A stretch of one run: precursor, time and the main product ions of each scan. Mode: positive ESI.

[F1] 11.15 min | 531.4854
m/z	Relative
531.4860	999
158.9637	151
226.9511	83
90.9766	29
195.9694	21

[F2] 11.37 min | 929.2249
m/z	Relative
929.2252	999
356.0709	66
355.0702	58
357.0677	43
371.0998	43
359.0286	41
300.0639	37
226.9511	37
360.0280	29
373.1000	25
223.0684	24
431.0904	21
361.0284	19
430.0876	19
281.0481	19
285.0060	17
216.9226	16
352.8961	15
301.0647	15
299.0625	15
167.0513	15
372.0977	14
358.0655	13
446.1149	12
429.0928	12

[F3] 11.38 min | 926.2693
m/z	Relative
355.0699	999
299.0609	775
430.0899	599
285.0059	483
216.9223	470
356.0691	437
371.1004	387
300.0648	366
352.9013	347
226.9514	264
445.1217	249

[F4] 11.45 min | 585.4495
m/z	Relative
585.4496	999
529.3881	92
226.9512	55
158.9641	40
558.0143	36
583.4024	30
530.3874	28
216.9239	26

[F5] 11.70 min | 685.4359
m/z	Relative
685.4364	999
685.2863	6

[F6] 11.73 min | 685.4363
m/z	Relative
685.4360	999

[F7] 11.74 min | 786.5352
m/z	Relative
124.0870	999
125.0830	211
123.0897	125
226.9501	57

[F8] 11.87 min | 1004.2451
m/z	Relative
1004.2455	999
226.9519	88
357.0677	67
356.0695	38
299.0623	37
362.9368	36
371.0977	36
853.7225	34
355.0659	32

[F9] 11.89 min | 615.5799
m/z	Relative
615.5811	999
226.9480	12

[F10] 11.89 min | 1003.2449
m/z	Relative
1003.2424	999
355.0687	67
356.0705	53
360.0259	46
299.0616	43
371.0981	37
429.0851	28
357.0682	26
359.0315	26
431.0820	23
300.0644	23
446.1198	21
430.0888	20
372.1011	18
361.0246	17
374.0950	17
373.0972	15
301.0600	15
158.9618	13
223.0612	12
225.0430	12
285.0109	11
362.0279	11

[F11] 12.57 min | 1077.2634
m/z	Relative
1077.2629	999
299.0645	128
359.0277	128
355.0720	116
356.0734	114
357.0675	74
429.0840	67
358.0717	65
223.0633	61
371.0941	61
372.1100	51
300.0681	47

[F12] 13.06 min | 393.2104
m/z	Relative
393.2106	999
158.9624	104
391.2021	59
90.9823	44
226.9536	37

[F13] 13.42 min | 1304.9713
m/z	Relative
701.9609	999
703.9578	492
702.9612	134
1304.9749	106
711.9581	90
704.9720	56
713.9507	53

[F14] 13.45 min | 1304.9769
m/z	Relative
701.9630	999
703.9618	506
702.9683	165
1304.9679	155
711.9553	113
622.0305	95
704.9656	90
681.9647	41

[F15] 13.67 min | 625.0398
m/z	Relative
622.0289	999
623.0314	191
540.0054	105
477.9890	43

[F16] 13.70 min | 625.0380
m/z	Relative
622.0289	999
623.0320	190
540.0057	117
477.9885	49
558.0162	40

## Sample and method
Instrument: maXis
Method: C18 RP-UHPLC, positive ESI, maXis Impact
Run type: blank
Project: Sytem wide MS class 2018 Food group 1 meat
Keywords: meat, food, GFOP
Repository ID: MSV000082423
